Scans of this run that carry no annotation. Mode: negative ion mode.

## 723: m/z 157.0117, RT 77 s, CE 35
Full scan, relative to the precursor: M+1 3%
65.647: 2 / 65.857: 2 /
77.278: 2 / 78.922: 2 /
87.008: 2 / 89.024: 100 /
113.550: 2 / 127.659: 2 /
136.230: 2 / 140.324: 2

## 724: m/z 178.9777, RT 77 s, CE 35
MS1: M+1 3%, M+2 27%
90.998: 98 / 128.011: 11 /
134.987: 100 / 178.977: 13

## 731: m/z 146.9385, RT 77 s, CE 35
61.988: 100 / 89.024: 2

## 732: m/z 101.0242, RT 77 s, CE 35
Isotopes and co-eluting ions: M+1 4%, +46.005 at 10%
50.927: 72 / 65.278: 83 /
68.968: 100 / 75.221: 73 /
76.469: 77 / 76.514: 69 /
83.298: 82 / 93.495: 85 /
95.351: 89

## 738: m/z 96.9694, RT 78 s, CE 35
51.939: 2 / 78.959: 100 /
79.957: 55 / 81.052: 3

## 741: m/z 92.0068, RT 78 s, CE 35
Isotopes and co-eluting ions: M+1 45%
50.398: 93 / 54.691: 93 /
55.042: 88 / 57.633: 83 /
60.069: 81 / 66.237: 87 /
68.854: 100 / 72.437: 83 /
74.781: 94 / 77.782: 81

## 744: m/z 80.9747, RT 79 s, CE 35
51.023: 94 / 55.625: 91 /
63.266: 98 / 65.306: 98 /
66.581: 100 / 69.126: 99

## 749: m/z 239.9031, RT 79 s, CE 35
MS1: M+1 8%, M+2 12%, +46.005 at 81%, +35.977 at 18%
56.731: 38 / 57.098: 43 /
73.440: 37 / 83.165: 38 /
119.549: 67 / 149.990: 48 /
150.009: 46 / 173.544: 100 /
174.881: 36

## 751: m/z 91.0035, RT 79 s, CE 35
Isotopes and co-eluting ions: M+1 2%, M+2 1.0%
50.525: 100 / 55.854: 94 /
57.464: 85 / 59.221: 83 /
63.405: 82 / 81.782: 96

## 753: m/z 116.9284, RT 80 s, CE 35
63.920: 2 / 73.029: 7 /
99.925: 100 / 116.928: 80

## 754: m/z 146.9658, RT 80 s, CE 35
57.034: 2 / 61.988: 100 /
85.029: 2 / 101.024: 1 /
129.019: 2

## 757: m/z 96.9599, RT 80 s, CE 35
78.959: 85 / 79.957: 46 /
89.967: 2 / 96.960: 100

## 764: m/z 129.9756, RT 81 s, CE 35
56.125: 2 / 61.011: 3 /
61.988: 100 / 79.488: 3 /
79.708: 3 / 89.183: 3 /
101.199: 3 / 110.300: 3 /
111.134: 2 / 113.736: 3

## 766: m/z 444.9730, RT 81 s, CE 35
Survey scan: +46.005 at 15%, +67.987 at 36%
78.959: 64 / 93.041: 44 /
122.026: 40 / 134.047: 47 /
144.840: 41 / 149.997: 66 /
400.982: 100 / 416.980: 40

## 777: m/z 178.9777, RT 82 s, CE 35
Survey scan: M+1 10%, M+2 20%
54.016: 9 / 65.908: 10 /
68.907: 8 / 90.084: 11 /
90.998: 83 / 134.988: 100 /
178.977: 10

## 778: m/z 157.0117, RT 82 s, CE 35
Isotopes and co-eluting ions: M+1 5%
89.024: 100 / 113.112: 26 /
120.057: 25 / 136.061: 31

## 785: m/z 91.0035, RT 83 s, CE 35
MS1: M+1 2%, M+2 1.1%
54.625: 93 / 68.146: 100

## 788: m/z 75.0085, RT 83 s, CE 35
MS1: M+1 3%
52.961: 9 / 54.300: 9 /
55.003: 10 / 57.369: 9 /
62.569: 9 / 62.964: 9 /
75.008: 100

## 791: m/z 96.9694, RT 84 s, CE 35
78.959: 100 / 79.957: 56 /
90.075: 3

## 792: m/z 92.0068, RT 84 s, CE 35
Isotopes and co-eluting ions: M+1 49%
51.695: 98 / 57.297: 83 /
60.377: 95 / 62.146: 92 /
71.888: 98 / 77.655: 100

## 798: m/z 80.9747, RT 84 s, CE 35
50.924: 100 / 76.731: 86

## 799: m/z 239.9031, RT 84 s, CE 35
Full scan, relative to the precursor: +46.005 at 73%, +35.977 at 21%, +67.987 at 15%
55.886: 20 / 61.850: 24 /
75.742: 25 / 79.259: 23 /
83.603: 21 / 91.199: 23 /
121.378: 24 / 131.893: 23 /
173.544: 100 / 214.733: 24

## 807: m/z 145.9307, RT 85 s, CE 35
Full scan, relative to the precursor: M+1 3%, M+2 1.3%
61.988: 100 / 61.994: 55 /
101.933: 94 / 102.056: 55

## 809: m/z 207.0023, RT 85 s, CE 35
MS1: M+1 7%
61.988: 100 / 73.946: 9 /
75.003: 20 / 101.940: 19 /
118.993: 41 / 122.024: 7 /
125.873: 9 / 127.870: 17 /
162.838: 7 / 162.983: 43

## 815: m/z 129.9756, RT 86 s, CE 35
50.953: 2 / 59.041: 2 /
61.988: 100 / 68.900: 2 /
105.954: 2

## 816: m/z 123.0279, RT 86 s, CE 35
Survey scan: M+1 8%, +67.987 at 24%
51.522: 86 / 54.587: 92 /
55.824: 95 / 86.392: 100 /
93.280: 96 / 116.373: 84 /
121.220: 95

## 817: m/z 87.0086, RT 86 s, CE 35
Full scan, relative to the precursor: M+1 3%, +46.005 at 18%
62.858: 100 / 68.889: 89

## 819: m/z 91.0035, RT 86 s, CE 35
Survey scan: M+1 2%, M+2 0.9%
53.898: 85 / 58.246: 71 /
63.921: 76 / 65.165: 72 /
65.652: 88 / 78.992: 100

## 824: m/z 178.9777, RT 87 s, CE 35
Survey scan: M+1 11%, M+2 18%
90.998: 82 / 93.935: 11 /
94.992: 10 / 134.988: 100

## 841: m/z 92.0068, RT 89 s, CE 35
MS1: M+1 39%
62.413: 100 / 69.089: 75 /
74.889: 74 / 78.462: 82 /
81.768: 86 / 82.219: 91 /
87.794: 74

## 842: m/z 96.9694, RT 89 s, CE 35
78.959: 100 / 79.957: 63 /
92.989: 3

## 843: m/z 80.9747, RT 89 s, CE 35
52.407: 78 / 55.151: 100 /
55.937: 94 / 56.311: 87 /
65.153: 91 / 67.076: 80

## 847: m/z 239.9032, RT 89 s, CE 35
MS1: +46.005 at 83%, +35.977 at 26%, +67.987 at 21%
53.019: 69 / 54.931: 58 /
57.663: 60 / 65.452: 62 /
68.258: 60 / 79.201: 64 /
114.113: 70 / 132.550: 60 /
156.534: 62 / 173.556: 100

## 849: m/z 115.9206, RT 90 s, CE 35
93.068: 51 / 99.925: 100 /
115.920: 59

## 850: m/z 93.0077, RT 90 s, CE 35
51.831: 88 / 56.832: 100 /
57.197: 78 / 57.527: 93 /
59.975: 99 / 60.201: 81 /
67.114: 99 / 68.878: 91 /
75.813: 88

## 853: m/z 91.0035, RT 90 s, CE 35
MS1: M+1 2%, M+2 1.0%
64.901: 95 / 69.768: 79 /
87.123: 100

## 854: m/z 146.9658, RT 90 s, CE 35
57.034: 4 / 61.988: 100 /
85.029: 4 / 101.024: 3 /
103.040: 2 / 129.019: 7

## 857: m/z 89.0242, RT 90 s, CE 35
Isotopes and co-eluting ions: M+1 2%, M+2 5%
61.075: 17 / 89.024: 100

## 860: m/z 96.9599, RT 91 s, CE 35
62.819: 2 / 65.728: 2 /
66.624: 3 / 73.165: 2 /
78.959: 82 / 79.957: 56 /
94.755: 2 / 96.960: 100

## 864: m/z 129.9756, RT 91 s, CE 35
59.033: 2 / 61.722: 2 /
61.988: 100 / 64.595: 2 /
64.737: 2 / 70.529: 2 /
73.239: 2 / 85.731: 2 /
115.743: 2 / 119.747: 2

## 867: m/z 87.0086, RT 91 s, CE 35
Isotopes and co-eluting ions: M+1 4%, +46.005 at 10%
53.126: 96 / 53.884: 77 /
57.632: 91 / 59.304: 100 /
68.416: 99 / 83.866: 97 /
84.606: 91

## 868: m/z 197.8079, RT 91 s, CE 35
61.988: 100 / 71.986: 8 /
91.912: 37 / 107.907: 31 /
135.902: 20 / 141.912: 9 /
153.900: 12 / 160.842: 15 /
162.838: 29

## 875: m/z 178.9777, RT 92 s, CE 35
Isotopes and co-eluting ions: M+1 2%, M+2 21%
61.958: 9 / 73.994: 10 /
89.031: 10 / 90.998: 100 /
93.962: 10 / 124.904: 9 /
127.972: 9 / 134.988: 80 /
158.076: 9 / 178.977: 15

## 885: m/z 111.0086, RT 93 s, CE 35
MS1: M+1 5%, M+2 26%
53.025: 99 / 68.082: 85 /
78.959: 100

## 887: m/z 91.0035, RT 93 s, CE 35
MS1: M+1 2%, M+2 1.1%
50.730: 91 / 52.894: 89 /
56.959: 100 / 73.376: 100 /
83.141: 93

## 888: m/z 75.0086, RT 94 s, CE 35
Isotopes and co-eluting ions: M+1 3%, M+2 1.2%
50.843: 11 / 57.053: 11 /
58.481: 10 / 60.017: 10 /
61.767: 12 / 70.613: 11 /
75.008: 100

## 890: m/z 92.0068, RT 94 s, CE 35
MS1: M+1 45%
52.724: 84 / 59.720: 100 /
68.633: 81

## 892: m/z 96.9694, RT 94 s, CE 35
51.058: 3 / 78.959: 100 /
79.957: 75 / 83.965: 3

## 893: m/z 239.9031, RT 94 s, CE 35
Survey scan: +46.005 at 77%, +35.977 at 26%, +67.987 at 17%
55.970: 94 / 90.887: 100 /
118.104: 98 / 124.115: 96 /
217.067: 97

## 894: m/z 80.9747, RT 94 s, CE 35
53.658: 76 / 66.927: 100 /
72.170: 97 / 72.220: 87 /
76.188: 95

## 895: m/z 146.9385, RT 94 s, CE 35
61.988: 100

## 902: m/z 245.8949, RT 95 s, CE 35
61.988: 100 / 96.969: 11 /
149.981: 8 / 149.988: 11 /
150.002: 7 / 150.009: 12 /
173.078: 9 / 199.902: 16 /
203.832: 8 / 237.131: 8

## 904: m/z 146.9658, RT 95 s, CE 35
61.988: 100

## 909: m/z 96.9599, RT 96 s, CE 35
52.468: 3 / 63.648: 2 /
65.547: 2 / 70.640: 2 /
73.423: 2 / 78.749: 2 /
78.959: 66 / 79.957: 50 /
96.960: 100

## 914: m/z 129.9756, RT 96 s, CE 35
61.988: 100 / 77.437: 2 /
78.200: 3 / 88.893: 2

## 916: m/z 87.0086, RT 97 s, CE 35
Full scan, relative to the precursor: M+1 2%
53.660: 96 / 77.151: 97 /
80.800: 100

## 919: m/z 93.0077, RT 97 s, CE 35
55.116: 100 / 55.224: 92 /
62.561: 89 / 66.070: 96 /
77.238: 91 / 79.043: 93 /
88.285: 99

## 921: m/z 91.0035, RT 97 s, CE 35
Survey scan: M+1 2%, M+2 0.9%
53.845: 93 / 55.660: 85 /
65.774: 100 / 71.444: 99 /
80.324: 95

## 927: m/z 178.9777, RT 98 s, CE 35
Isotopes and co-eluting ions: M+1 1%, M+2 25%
90.998: 100 / 134.987: 94 /
143.027: 11 / 146.176: 10 /
178.978: 16

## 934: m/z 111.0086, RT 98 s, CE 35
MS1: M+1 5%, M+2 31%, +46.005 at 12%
58.135: 100 / 63.556: 83 /
69.131: 86 / 99.215: 93 /
107.816: 85

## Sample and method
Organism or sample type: Vibrio cholerae
Mass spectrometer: Thermo Fusion Orbitrap
Material: bacterial cells
Method: rp neg
Strain: N16961 background
Run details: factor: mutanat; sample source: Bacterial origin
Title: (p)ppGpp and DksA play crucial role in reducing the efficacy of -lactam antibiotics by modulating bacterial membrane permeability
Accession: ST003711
